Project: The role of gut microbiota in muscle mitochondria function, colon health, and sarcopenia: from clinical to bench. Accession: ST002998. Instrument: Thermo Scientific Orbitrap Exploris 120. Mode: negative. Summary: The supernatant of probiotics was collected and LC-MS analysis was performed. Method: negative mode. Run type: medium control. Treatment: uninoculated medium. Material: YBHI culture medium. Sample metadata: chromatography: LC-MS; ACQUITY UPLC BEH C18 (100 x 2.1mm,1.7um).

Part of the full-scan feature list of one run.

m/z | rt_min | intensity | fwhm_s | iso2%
217.0 | 0.23 | 6.3e6 | 3 | -
143.0 | 0.23 | 6.1e6 | 4 | -
187.0 | 0.25 | 8.4e7 | 3 | 14
293.0 | 0.25 | 2.1e7 | 3 | 4
265.1 | 0.25 | 9.3e6 | 2 | -
203.0 | 0.25 | 6.1e6 | 3 | -
201.0 | 0.25 | 3.7e6 | 3 | -
293.2 | 0.25 | 3.5e6 | 3 | -
339.2 | 0.26 | 9.2e7 | 2 | 4
311.2 | 0.26 | 8.9e7 | 2 | 7
226.0 | 0.26 | 4.2e6 | 4 | -
321.0 | 0.26 | 3.8e6 | 3 | -
325.2 | 0.27 | 1.3e8 | 3 | 4
297.2 | 0.27 | 5.9e7 | 3 | 4
309.0 | 0.28 | 2.5e7 | 3 | -
212.0 | 0.28 | 4.4e6 | 3 | -
240.0 | 0.29 | 1.8e7 | 3 | 21
242.2 | 0.30 | 1.2e7 | 2 | -
127.0 | 0.30 | 1.1e7 | 3 | -
158.1 | 0.31 | 8.9e7 | 3 | -
239.1 | 0.31 | 1.5e7 | 3 | -
83.0 | 0.31 | 3.6e6 | 3 | -
111.0 | 0.32 | 1.9e7 | 3 | -
121.0 | 0.32 | 1.9e7 | 2 | -
144.0 | 0.32 | 1.5e7 | 3 | -
315.1 | 0.32 | 8.6e6 | 3 | -
182.0 | 0.32 | 7.8e6 | 3 | -
137.0 | 0.32 | 7.2e6 | 2 | -
301.1 | 0.32 | 6.3e6 | 3 | 4
255.2 | 0.33 | 6.7e7 | 3 | 2
283.3 | 0.33 | 5.7e7 | 3 | 2
129.1 | 0.33 | 3.6e7 | 3 | -
281.2 | 0.33 | 8.8e6 | 3 | 25
171.1 | 0.33 | 7.5e6 | 2 | -
293.2 | 0.33 | 7.5e6 | 3 | 4
199.2 | 0.33 | 6.9e6 | 2 | -
228.1 | 0.33 | 6.7e6 | 2 | -
527.3 | 0.33 | 5.1e6 | 2 | -
276.1 | 0.33 | 3.5e6 | 3 | 25
318.2 | 0.33 | 3.3e6 | 3 | 7
157.1 | 0.35 | 7.8e6 | 3 | -
147.0 | 0.36 | 7.6e6 | 3 | -
275.1 | 0.36 | 3.8e6 | 3 | -
259.1 | 0.37 | 1.3e8 | 3 | 1
519.2 | 0.38 | 1.2e7 | 3 | 6
87.0 | 0.41 | 2.2e7 | 4 | -
182.0 | 0.41 | 8.7e6 | 3 | -
240.0 | 0.42 | 8.9e6 | 3 | -
281.2 | 0.42 | 6.2e6 | 2 | -
255.2 | 0.43 | 6.7e7 | 3 | -
283.3 | 0.43 | 4.3e7 | 3 | -
258.0 | 0.43 | 1.8e7 | 3 | -
102.0 | 0.43 | 3.2e6 | 3 | -
199.2 | 0.44 | 1.3e7 | 2 | -
151.0 | 0.44 | 9.5e6 | 2 | -
155.1 | 0.44 | 7.3e6 | 3 | -
276.1 | 0.44 | 6.8e6 | 4 | -
282.1 | 0.44 | 6.7e6 | 3 | -
247.0 | 0.44 | 3.7e6 | 3 | -
107.1 | 0.44 | 3.5e6 | 2 | -
171.1 | 0.46 | 2.5e7 | 2 | 3
228.1 | 0.46 | 1.6e7 | 3 | -
287.1 | 0.46 | 1.6e7 | 4 | -
149.0 | 0.46 | 1.1e7 | 3 | -
242.1 | 0.46 | 1.1e7 | 2 | -
184.1 | 0.46 | 6.2e6 | 3 | -
298.2 | 0.46 | 6.0e6 | 2 | -
214.1 | 0.46 | 5.1e6 | 5 | -
108.0 | 0.46 | 4.1e6 | 2 | -
198.2 | 0.46 | 3.6e6 | 2 | -
180.1 | 0.47 | 7.2e6 | 3 | -
569.2 | 0.47 | 6.2e6 | 2 | -
95.0 | 0.47 | 5.1e6 | 3 | -
179.0 | 0.47 | 4.6e6 | 2 | -
316.1 | 0.47 | 3.7e6 | 3 | -
259.1 | 0.48 | 5.6e8 | 4 | 3
129.1 | 0.48 | 2.3e8 | 3 | 4
519.2 | 0.48 | 6.9e7 | 4 | 7
157.1 | 0.48 | 4.1e7 | 3 | -
275.1 | 0.48 | 2.9e7 | 3 | -
293.2 | 0.48 | 2.9e7 | 3 | 2
309.1 | 0.48 | 1.6e7 | 3 | -
535.3 | 0.48 | 9.1e6 | 3 | -
233.0 | 0.48 | 4.0e6 | 3 | -
205.1 | 0.48 | 4.0e6 | 3 | -
175.0 | 0.48 | 3.3e6 | 3 | 22
241.1 | 0.49 | 9.9e6 | 2 | -
80.9 | 0.50 | 4.9e7 | 4 | -
203.1 | 0.50 | 7.9e6 | 3 | -
305.0 | 0.50 | 3.7e6 | 3 | -
78.9 | 0.51 | 4.3e7 | 4 | -
348.1 | 0.51 | 1.1e7 | 3 | -
256.1 | 0.51 | 6.4e6 | 3 | -
143.1 | 0.51 | 6.1e6 | 2 | -
213.1 | 0.51 | 5.3e6 | 3 | -
318.2 | 0.51 | 4.8e6 | 3 | -
553.2 | 0.51 | 3.6e6 | 3 | -
115.0 | 0.56 | 1.8e7 | 5 | -
242.1 | 0.56 | 1.5e7 | 3 | -
234.1 | 0.56 | 9.5e6 | 5 | -
